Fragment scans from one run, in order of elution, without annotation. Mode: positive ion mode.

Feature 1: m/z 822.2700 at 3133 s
strong (>30%): 283.1294 431.1523 504.2064 505.1641 506.1792 507.0547 745.1414 762.5890 804.2059
medium (5-30%): 184.0976 281.1642 282.0416 284.0722 344.9517 357.2214 358.2109 372.1443 373.1406 375.1324 430.1905 432.1267 433.1436 446.1332 447.1660 448.2637 449.1256 503.5461 521.1333 522.1613 523.2068 605.6448 637.5383 638.6457 744.2332 759.3431 763.5189

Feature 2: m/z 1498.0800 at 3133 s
strong (>30%): 739.8342 766.7153
medium (5-30%): 496.3730 681.8671 698.7145 707.6526 721.4623 732.6707 734.7057 740.6860 747.7759 754.8865 758.7584 760.5226 767.7417 772.6039 782.6986 915.8860 923.6801 1131.8608 1132.5535 1224.7294 1354.0032 1466.0890
weak (<5%): 780.6846

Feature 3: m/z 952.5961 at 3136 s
strong (>30%): 353.0508 701.8641 806.6263 892.9301 920.6979 934.8164 935.7576
medium (5-30%): 327.9227 330.2719 340.3513 350.2089 354.0963 424.1234 457.4017 523.5847 529.5429 580.5497 592.4242 602.6024 606.4719 635.4507 688.5037 689.5269 692.7130 702.7448 712.5425 726.4348 734.5369 738.7545 739.7886 740.8658 749.5414 805.5646 829.9545 890.5415 893.7999

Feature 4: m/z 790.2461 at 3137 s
strong (>30%): 237.0788 281.0509 285.0094 299.0614 341.0174 355.0694 359.0277 649.5163
medium (5-30%): 149.0447 184.0732 223.0629 225.0425 415.0358 429.0869
weak (<5%): 163.8587 167.0555 221.0851 266.9971 277.8764 344.9761 371.1040 476.6962

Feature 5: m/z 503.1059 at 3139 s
strong (>30%): 149.0448 281.0511 299.0617 344.9760 415.0365
medium (5-30%): 147.0655 167.0552 221.0841 239.0948 264.2690 326.9659 341.0178 359.0282 443.2549

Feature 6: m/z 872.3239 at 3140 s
strong (>30%): 184.0723 502.4684 615.2673 687.7312 811.5520 812.6152 813.5117 854.6914
medium (5-30%): 296.9933 371.0962 478.3634 503.4165 504.4526 505.4221 511.2344 512.3487 589.1208 591.3201 612.5905 616.3687 660.5409 673.5380 687.0729 689.5607 697.6648 733.8142 741.1990 744.6719 774.6392 777.1919 794.6207 796.6532 798.2002 814.4941 836.5889 855.5271

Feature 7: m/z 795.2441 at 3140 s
strong (>30%): 184.0731
medium (5-30%): 162.9557 198.0885 613.4803 737.4518

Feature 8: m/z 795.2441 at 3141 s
strong (>30%): 737.5448 747.1180
medium (5-30%): 184.0583 433.1357 507.1689 508.1533 509.1933 736.5776 761.2112
weak (<5%): 431.1098 432.1454 505.2182 506.1869 523.2075 613.5433 655.5771 753.6263 778.6002

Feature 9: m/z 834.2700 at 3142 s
strong (>30%): 184.0200
medium (5-30%): 185.0591 389.3499 446.3459 627.2614 649.6605 650.6191 774.6581 775.6577 816.7039

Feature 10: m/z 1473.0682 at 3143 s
strong (>30%): 716.5010 732.7417 733.6837 742.6875 843.6733 916.6888 1456.1436
medium (5-30%): 569.2692 571.6823 626.5028 713.7520 725.4338 734.4500 755.0059 758.0646 774.8384 784.6733 801.6045 826.1760 875.5406 925.6467 941.6451 1063.1206 1070.7944 1338.2000 1362.8315 1400.1388 1415.1896 1429.9882

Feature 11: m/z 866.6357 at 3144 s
strong (>30%): 681.6088 848.7113
medium (5-30%): 184.0581 664.5777 683.4767 725.5721 781.7019 785.6293 803.5977 806.5969 807.5187 808.6772
weak (<5%): 627.5682 650.6935 677.6898 680.7073 682.4302 708.3596 736.6290 761.4130 779.4769 847.9971

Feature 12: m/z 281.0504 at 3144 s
strong (>30%): 281.0512
medium (5-30%): 265.0197 266.9989
weak (<5%): 248.9876

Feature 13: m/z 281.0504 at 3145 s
strong (>30%): 263.1629
medium (5-30%): 137.1637 165.1954 193.1778 211.1792 221.2700 237.0722 239.1454 264.0840 265.1304
weak (<5%): 123.0751 150.0531 153.1149 155.0896 169.1980 179.1483 183.1142 197.1187 205.1928 207.1501 209.2183 220.1020 267.0973

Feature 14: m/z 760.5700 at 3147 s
strong (>30%): 184.0083
medium (5-30%): 184.9786 185.9769

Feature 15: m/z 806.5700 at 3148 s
strong (>30%): 184.0205 746.5394
medium (5-30%): 622.5483 747.5204
weak (<5%): 623.6328 745.5498 788.6261

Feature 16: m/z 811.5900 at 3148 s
strong (>30%): 184.0732 185.0769
medium (5-30%): 186.0776
weak (<5%): 124.9998

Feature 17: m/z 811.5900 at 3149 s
strong (>30%): 183.9788 184.9918
medium (5-30%): 185.9801
weak (<5%): 752.3597

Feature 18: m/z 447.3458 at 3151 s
strong (>30%): 141.0706 289.0607
medium (5-30%): 85.1165 99.1107 149.0151 307.1730
weak (<5%): 431.1755

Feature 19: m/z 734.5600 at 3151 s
strong (>30%): 184.0379
medium (5-30%): 185.0022 186.0340

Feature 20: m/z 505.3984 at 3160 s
strong (>30%): 184.0525 281.0638 283.1212 417.1857 460.2760 487.4790
medium (5-30%): 95.0229 185.0612 222.1327 223.1633 248.9642 262.1490 282.1845 284.0922 299.0505 332.6923 341.7193 343.1192 345.2379 363.3757 375.3953 403.2358 415.1475 416.0981 418.2283 442.3707 445.4465 446.2908 447.3385 459.0246 462.2967 463.2317 469.5090 488.4518 489.1123 496.8719

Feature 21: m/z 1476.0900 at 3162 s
strong (>30%): 717.5638 718.6893 732.6477 755.5796 758.6621 759.5891 772.6617 941.8430 942.7549
medium (5-30%): 572.5433 687.6689 706.6094 720.7126 742.6144 744.5654 748.6866 754.6481 756.4518 760.6007 774.6496 782.7196 903.7986 1417.2218
weak (<5%): 716.4626 721.7094 738.7274 761.6821 773.5905 875.5087 941.1241 1378.2235 1458.2186

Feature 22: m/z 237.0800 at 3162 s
strong (>30%): 116.9681 195.0359
medium (5-30%): 134.9786 237.0794

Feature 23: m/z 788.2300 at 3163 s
strong (>30%): 164.0081 184.0731 647.4998
medium (5-30%): 120.9661 603.5331 625.5177 745.4765
weak (<5%): 339.2894 463.2216 665.5102

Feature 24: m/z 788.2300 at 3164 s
strong (>30%): 603.6124 647.5736 745.5466
medium (5-30%): 184.0372 355.0959 371.1178 648.1857 665.6099 744.8159
weak (<5%): 445.1270 728.5844 729.5629 770.6910

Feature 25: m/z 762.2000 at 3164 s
strong (>30%): 184.0733 185.0769
medium (5-30%): 186.0777 621.4841
weak (<5%): 164.0081

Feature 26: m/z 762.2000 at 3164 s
strong (>30%): 184.0409 185.0222
medium (5-30%): 186.0277 355.1005 356.0880 357.1524 371.0951 372.1045 373.0752 431.1277 447.1125 621.6031 719.5178
weak (<5%): 187.0585 267.0127 429.0989 445.0967 446.2548

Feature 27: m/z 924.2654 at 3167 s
strong (>30%): 429.1400 889.2781
medium (5-30%): 281.0641 341.0685 355.1167 371.1450 445.1725 503.2356 504.4030 519.2405 526.3391 864.5402 888.6095 906.5011
weak (<5%): 267.1149 592.8662 641.6906 642.5414 651.2336 780.5935 887.6338 907.2920

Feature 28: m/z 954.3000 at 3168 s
strong (>30%): 355.0210 356.0382 357.0454 371.1266 429.0520 430.0648 431.0692 891.3198
medium (5-30%): 250.9031 266.9758 267.9818 281.0834 281.9836 283.0416 340.9810 341.9709 342.9984 372.0715 373.1108 445.0850 446.1458 447.1809 503.1819 504.1611 505.1837 519.1276 521.1616 579.1970 612.7494 653.1788 890.2964
weak (<5%): 268.9800 324.9161 651.1281 875.3242 936.8865

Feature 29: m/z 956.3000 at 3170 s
strong (>30%): 280.9657 343.0424 355.0703 356.2064 357.1156 429.0959 431.0668 432.1124 893.3268
medium (5-30%): 221.0014 252.9526 266.9471 281.8732 284.0145 300.2294 326.1449 340.8674 341.9742 345.0458 358.1331 372.1605 373.1451 430.0302 433.0842 445.0578 447.2467 520.2501 521.2512 581.3440 612.7701 614.7865 652.2675 653.9749 655.1785 671.1472 892.6385

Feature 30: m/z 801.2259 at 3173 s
strong (>30%): 184.0031 659.7009 660.6063 741.6317 742.6053 743.6437 782.7322 783.7974
medium (5-30%): 185.0541 363.2156 415.0046 416.3294 461.3268 478.4544 504.3825 522.4794 602.7043 606.5710 614.8848 616.7183 629.6912 630.5753 636.3285 673.3007 675.7944 740.4559 757.6171 758.5874 765.5326 771.6862 780.6041 792.6464
weak (<5%): 447.4357 564.2221 678.4750 756.7135

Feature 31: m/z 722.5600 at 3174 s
strong (>30%): 184.0733
medium (5-30%): 185.0770 186.0777
weak (<5%): 124.9998 146.9818

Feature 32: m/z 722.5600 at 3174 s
strong (>30%): 183.9849 185.0051
medium (5-30%): 185.9828 362.1815 364.2155 598.5131
weak (<5%): 704.4700

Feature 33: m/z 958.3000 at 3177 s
strong (>30%): 358.0933 359.1200 431.1238 432.1927 507.1722 895.2324
medium (5-30%): 253.1429 267.1400 268.0364 268.9002 280.9637 282.1375 283.0909 299.0248 343.1167 356.1298 357.1863 372.1419 373.0255 375.2332 405.1627 433.2328 434.1411 435.1920 448.2607 582.0614 655.3646 701.5588 702.4529 734.6249 754.8236 780.7426 853.2317 893.8818 898.1927 940.7819

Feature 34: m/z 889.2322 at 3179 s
strong (>30%): 355.1845 629.6453 703.7983 704.6527 804.6688 807.7250 830.6272 870.7487 871.7445
medium (5-30%): 184.0768 341.1031 353.0413 429.2247 489.1525 528.3766 583.5289 607.9109 627.7338 628.6624 684.6520 705.5176 706.7559 742.6888 743.5973 758.5565 772.6780 788.6331 802.6943 806.8726 825.7905 827.6958 829.5674 831.6691 834.8843 853.6787 857.6335

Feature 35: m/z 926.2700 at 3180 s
strong (>30%): 891.3093
medium (5-30%): 341.0157 354.9445 356.2037 357.0418 371.2012 372.1519 429.2038 430.1591 431.1303 446.1103 503.1392 505.1392 521.0231 653.2697 890.5056
weak (<5%): 342.0710 417.1055 445.1473 447.1261 504.1621

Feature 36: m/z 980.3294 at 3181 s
strong (>30%): 281.1346 740.3047 962.4348
medium (5-30%): 207.0173 268.1068 355.2050 400.3972 429.0352 444.1081 477.1161 503.2915 518.1991 548.9479 577.4642 597.7163 610.9282 690.2212 705.4524 713.1821 724.5123 743.5570 780.7311 804.8268 805.6180 847.0433 855.7969 888.2194 904.5524 911.7960 917.0079 917.9806 920.8009 921.7272 922.6735 935.1252 936.5277

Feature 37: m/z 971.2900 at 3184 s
strong (>30%): 281.0283 355.3128 749.1249 955.2109
medium (5-30%): 207.0366 222.9276 248.9121 269.0097 334.1796 343.2629 356.0214 374.3615 387.3419 491.0538 538.1743 613.6631 628.4287 647.9205 683.6227 711.8949 752.2972 753.7690 761.4240 789.7441 807.0558 807.6852 813.7931 824.1876 831.8319 859.2391 891.4409 910.2056 952.6981 953.9083

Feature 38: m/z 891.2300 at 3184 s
strong (>30%): 706.2992 780.6937 806.7279 831.6974 832.6792 835.5504 873.5983
medium (5-30%): 340.9929 342.1013 355.3199 429.1324 430.1717 509.7553 552.3831 588.1846 592.7621 607.6606 608.3936 707.2955 732.2036 743.7607 749.4912 754.9532 755.5767 779.4907 803.4769 804.7366 805.8202 807.6814 809.7312 816.7883 828.0535 830.6205 852.9915 854.7444 872.5918

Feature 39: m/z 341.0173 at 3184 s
strong (>30%): 324.9868 341.0178
weak (<5%): 91.0574

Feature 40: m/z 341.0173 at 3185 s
strong (>30%): 324.9169
weak (<5%): 322.2453 323.2176 325.8427

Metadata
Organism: Mus musculus
Mass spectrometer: LTQ Orbitrap Velos
Preparation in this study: MPLEx chloroform/methanol extraction of homogenized lung; lipid (organic) phase analyzed by LC-MS/MS on LTQ Orbitrap Velos, positive mode.
Study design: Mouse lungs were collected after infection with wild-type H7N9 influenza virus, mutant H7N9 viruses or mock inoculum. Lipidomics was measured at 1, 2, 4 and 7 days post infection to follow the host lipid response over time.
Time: 1 days
Method: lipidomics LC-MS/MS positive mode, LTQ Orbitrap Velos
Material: lung
Project: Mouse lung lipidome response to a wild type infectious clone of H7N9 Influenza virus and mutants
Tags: omics, lipidomics, H7N9
